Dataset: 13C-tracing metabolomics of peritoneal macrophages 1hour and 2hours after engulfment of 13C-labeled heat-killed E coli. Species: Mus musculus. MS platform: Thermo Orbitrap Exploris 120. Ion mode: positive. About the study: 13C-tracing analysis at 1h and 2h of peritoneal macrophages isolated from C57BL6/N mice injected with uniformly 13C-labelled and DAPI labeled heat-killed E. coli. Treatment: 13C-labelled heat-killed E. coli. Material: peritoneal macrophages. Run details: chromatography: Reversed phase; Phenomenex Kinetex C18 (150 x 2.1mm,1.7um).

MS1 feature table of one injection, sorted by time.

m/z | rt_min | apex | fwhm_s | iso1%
86.097 | 3.70 | 6.0e4 | 4 | -
340.394 | 3.70 | 5.9e4 | 4 | -
192.138 | 3.70 | 5.7e4 | 4 | -
850.555 | 3.70 | 3.1e5 | 3 | 47
748.528 | 3.70 | 1.4e5 | 8 | -
223.180 | 3.70 | 1.4e5 | 2 | -
770.062 | 3.70 | 1.4e5 | 6 | 31
771.576 | 3.70 | 9.5e4 | 3 | -
796.523 | 3.70 | 8.9e4 | 3 | 66
848.539 | 3.70 | 7.9e4 | 3 | -
876.571 | 3.70 | 7.7e4 | 3 | 60
190.159 | 3.70 | 7.4e4 | 5 | -
803.576 | 3.70 | 6.0e4 | 4 | -
779.578 | 3.70 | 5.4e4 | 2 | -
118.086 | 3.71 | 8.0e5 | 2 | -
140.068 | 3.71 | 6.5e5 | 2 | -
768.554 | 3.71 | 4.0e5 | 5 | -
746.570 | 3.71 | 3.8e5 | 5 | 47
796.586 | 3.71 | 3.3e5 | 4 | 54
533.718 | 3.71 | 2.9e5 | 2 | 96
770.607 | 3.71 | 2.5e5 | 4 | -
744.591 | 3.71 | 2.5e5 | 5 | -
824.538 | 3.71 | 2.3e5 | 4 | 49
701.410 | 3.71 | 2.0e5 | 2 | 48
792.590 | 3.71 | 1.8e5 | 3 | 58
413.885 | 3.71 | 1.7e5 | 1 | -
794.569 | 3.71 | 1.5e5 | 4 | -
700.528 | 3.71 | 1.3e5 | 2 | -
722.512 | 3.71 | 1.2e5 | 3 | 40
794.039 | 3.71 | 1.2e5 | 2 | 138
724.528 | 3.71 | 1.1e5 | 3 | -
818.568 | 3.71 | 1.1e5 | 6 | 63
838.633 | 3.71 | 1.0e5 | 3 | -
775.545 | 3.71 | 9.7e4 | 5 | -
776.559 | 3.71 | 9.7e4 | 4 | -
796.077 | 3.71 | 8.0e4 | 2 | -
84.062 | 3.71 | 6.9e4 | 2 | -
87.401 | 3.71 | 6.4e4 | 2 | -
105.043 | 3.71 | 5.9e4 | 4 | -
773.530 | 3.71 | 5.7e4 | 1 | -
537.690 | 3.71 | 5.6e4 | 2 | -
814.576 | 3.71 | 5.6e4 | 3 | -
703.575 | 3.71 | 9.0e5 | 4 | 47
784.586 | 3.71 | 6.0e5 | 5 | 54
752.559 | 3.71 | 5.0e5 | 8 | 46
810.602 | 3.71 | 4.3e5 | 6 | -
813.685 | 3.71 | 4.2e5 | 5 | 51
535.370 | 3.71 | 4.0e5 | 2 | 71
725.557 | 3.71 | 3.3e5 | 2 | 38
780.590 | 3.71 | 3.1e5 | 6 | 59
794.607 | 3.71 | 2.8e5 | 4 | -
222.954 | 3.71 | 2.5e5 | 1 | -
832.584 | 3.71 | 2.4e5 | 2 | 66
84.510 | 3.71 | 2.3e5 | 5 | -
783.069 | 3.71 | 2.1e5 | 2 | -
277.910 | 3.71 | 2.1e5 | 1 | -
249.915 | 3.71 | 2.0e5 | 1 | -
345.898 | 3.71 | 1.9e5 | 1 | -
791.561 | 3.71 | 1.9e5 | 2 | 103
81.619 | 3.71 | 1.8e5 | 3 | -
835.667 | 3.71 | 1.6e5 | 2 | -
317.903 | 3.71 | 1.5e5 | 1 | -
816.589 | 3.71 | 1.4e5 | 2 | -
818.605 | 3.71 | 1.4e5 | 2 | -
834.527 | 3.71 | 1.3e5 | 2 | -
481.872 | 3.71 | 1.2e5 | 1 | -
798.542 | 3.71 | 1.1e5 | 2 | -
86.952 | 3.71 | 1.0e5 | 2 | -
335.869 | 3.71 | 9.7e4 | 1 | -
84.621 | 3.71 | 9.5e4 | 2 | -
759.070 | 3.71 | 9.5e4 | 3 | -
790.572 | 3.71 | 9.1e4 | 2 | -
81.731 | 3.71 | 6.6e4 | 2 | -
84.286 | 3.71 | 5.7e4 | 1 | -
216.150 | 3.72 | 9.1e5 | 2 | -
242.165 | 3.72 | 7.8e5 | 1 | -
221.201 | 3.72 | 7.1e5 | 1 | -
519.043 | 3.72 | 1.6e5 | 2 | -
230.248 | 3.72 | 1.3e5 | 1 | -
397.325 | 3.72 | 1.2e5 | 2 | -
521.363 | 3.72 | 1.1e5 | 2 | -
810.527 | 3.72 | 1.1e5 | 2 | -
812.613 | 3.72 | 7.3e4 | 4 | -
270.196 | 3.72 | 4.8e5 | 1 | -
306.895 | 3.72 | 2.8e5 | 1 | -
238.907 | 3.72 | 2.5e5 | 2 | -
273.233 | 3.72 | 1.7e5 | 1 | -
772.025 | 3.72 | 1.7e5 | 2 | 129
522.346 | 3.72 | 1.3e5 | 1 | -
838.559 | 3.72 | 1.3e5 | 2 | -
382.927 | 3.72 | 1.1e5 | 1 | -
169.170 | 3.72 | 9.7e4 | 1 | -
200.972 | 3.73 | 1.1e6 | 4 | -
69.994 | 3.73 | 5.0e5 | 1 | -
133.032 | 3.73 | 4.5e5 | 4 | -
769.547 | 3.73 | 2.9e5 | 2 | 113
317.925 | 3.73 | 1.8e5 | 2 | -
381.330 | 3.73 | 1.5e5 | 2 | -
763.595 | 3.73 | 1.3e5 | 1 | -
92.503 | 3.73 | 9.1e5 | 4 | -
224.989 | 3.73 | 8.5e5 | 3 | -
354.932 | 3.73 | 7.8e5 | 3 | 23
190.978 | 3.73 | 7.0e5 | 2 | -
187.981 | 3.73 | 6.8e5 | 1 | -
315.929 | 3.73 | 6.5e5 | 2 | -
123.040 | 3.73 | 6.2e5 | 3 | -
163.965 | 3.73 | 5.1e5 | 2 | -
224.992 | 3.73 | 4.6e5 | 3 | -
182.022 | 3.73 | 4.2e5 | 3 | -
221.994 | 3.73 | 4.0e5 | 2 | -
520.695 | 3.73 | 3.4e5 | 2 | -
145.981 | 3.73 | 3.4e5 | 3 | -
142.984 | 3.73 | 3.4e5 | 2 | -
98.961 | 3.73 | 3.3e5 | 2 | -
343.924 | 3.73 | 2.8e5 | 2 | -
79.997 | 3.73 | 2.7e5 | 4 | -
120.536 | 3.73 | 2.5e5 | 4 | -
399.286 | 3.73 | 2.5e5 | 1 | 74
292.913 | 3.73 | 2.4e5 | 1 | -
176.952 | 3.73 | 2.3e5 | 2 | -
331.915 | 3.73 | 2.2e5 | 4 | -
114.518 | 3.73 | 2.0e5 | 4 | -
257.939 | 3.73 | 1.9e5 | 1 | -
320.908 | 3.73 | 1.6e5 | 2 | -
519.377 | 3.73 | 1.6e5 | 1 | -
789.547 | 3.73 | 1.5e5 | 2 | -
174.957 | 3.74 | 1.1e6 | 2 | -
94.546 | 3.74 | 9.8e5 | 2 | -
334.912 | 3.74 | 9.6e5 | 2 | -
108.518 | 3.74 | 9.4e5 | 3 | -
114.558 | 3.74 | 7.8e5 | 2 | -
83.536 | 3.74 | 5.6e5 | 2 | -
83.038 | 3.74 | 5.0e5 | 2 | -
121.023 | 3.74 | 4.9e5 | 4 | -
152.047 | 3.74 | 4.5e5 | 3 | -
169.046 | 3.74 | 4.2e5 | 2 | -
284.911 | 3.74 | 4.2e5 | 2 | -
736.577 | 3.74 | 4.1e5 | 5 | -
478.330 | 3.74 | 3.2e5 | 3 | -
768.590 | 3.74 | 2.6e5 | 3 | -
443.249 | 3.74 | 2.6e5 | 2 | -
324.883 | 3.74 | 2.6e5 | 1 | -
70.991 | 3.74 | 2.5e5 | 4 | -
391.781 | 3.74 | 2.4e5 | 2 | -
128.019 | 3.74 | 2.3e5 | 1 | -
311.896 | 3.74 | 2.3e5 | 2 | -
314.944 | 3.74 | 2.1e5 | 1 | -
811.605 | 3.74 | 1.9e5 | 5 | -
504.345 | 3.74 | 1.8e5 | 4 | -
298.966 | 3.74 | 1.8e5 | 1 | -
284.620 | 3.74 | 1.4e5 | 1 | -
201.973 | 3.74 | 1.2e5 | 2 | -
274.903 | 3.74 | 1.2e5 | 2 | -
332.916 | 3.74 | 1.0e6 | 2 | -
185.983 | 3.74 | 1.0e6 | 2 | -
400.764 | 3.74 | 9.2e5 | 3 | 56
291.890 | 3.74 | 8.9e5 | 2 | -
101.011 | 3.74 | 6.8e5 | 2 | -
78.999 | 3.74 | 6.6e5 | 3 | -
399.771 | 3.74 | 6.3e5 | 2 | 40
293.885 | 3.74 | 6.3e5 | 2 | -
132.032 | 3.74 | 5.0e5 | 4 | -
102.509 | 3.74 | 4.4e5 | 3 | -
102.553 | 3.74 | 4.1e5 | 2 | -
309.900 | 3.74 | 3.9e5 | 2 | -
101.010 | 3.74 | 3.7e5 | 2 | -
190.489 | 3.74 | 3.6e5 | 2 | -
482.721 | 3.74 | 3.2e5 | 1 | -
273.917 | 3.74 | 3.2e5 | 1 | -
210.013 | 3.74 | 2.7e5 | 3 | -
404.743 | 3.74 | 2.6e5 | 3 | -
336.908 | 3.74 | 2.5e5 | 2 | -
407.346 | 3.74 | 2.4e5 | 3 | -
290.157 | 3.74 | 2.3e5 | 1 | -
176.953 | 3.74 | 2.3e5 | 5 | -
116.972 | 3.74 | 2.2e5 | 2 | -
187.994 | 3.74 | 2.0e5 | 1 | -
144.957 | 3.74 | 1.8e5 | 1 | -
322.888 | 3.74 | 1.8e5 | 1 | -
202.996 | 3.74 | 1.6e5 | 2 | -
275.912 | 3.74 | 1.4e5 | 1 | -
418.759 | 3.74 | 1.3e5 | 2 | -
100.011 | 3.74 | 1.0e6 | 2 | -
113.518 | 3.74 | 8.6e5 | 4 | -
69.994 | 3.74 | 8.2e5 | 2 | -
187.981 | 3.74 | 7.0e5 | 2 | -
91.006 | 3.74 | 6.4e5 | 3 | -
70.013 | 3.74 | 5.2e5 | 2 | -
120.526 | 3.74 | 4.7e5 | 4 | -
133.975 | 3.74 | 4.3e5 | 4 | -
134.530 | 3.74 | 4.2e5 | 3 | -
92.005 | 3.74 | 4.0e5 | 3 | -
482.361 | 3.74 | 3.9e5 | 4 | -
401.761 | 3.74 | 3.6e5 | 2 | -
422.735 | 3.74 | 3.3e5 | 3 | -
208.015 | 3.74 | 3.2e5 | 3 | -
412.777 | 3.74 | 2.9e5 | 2 | -
178.981 | 3.74 | 2.6e5 | 2 | -
147.952 | 3.74 | 2.5e5 | 2 | -
472.246 | 3.74 | 2.4e5 | 2 | -
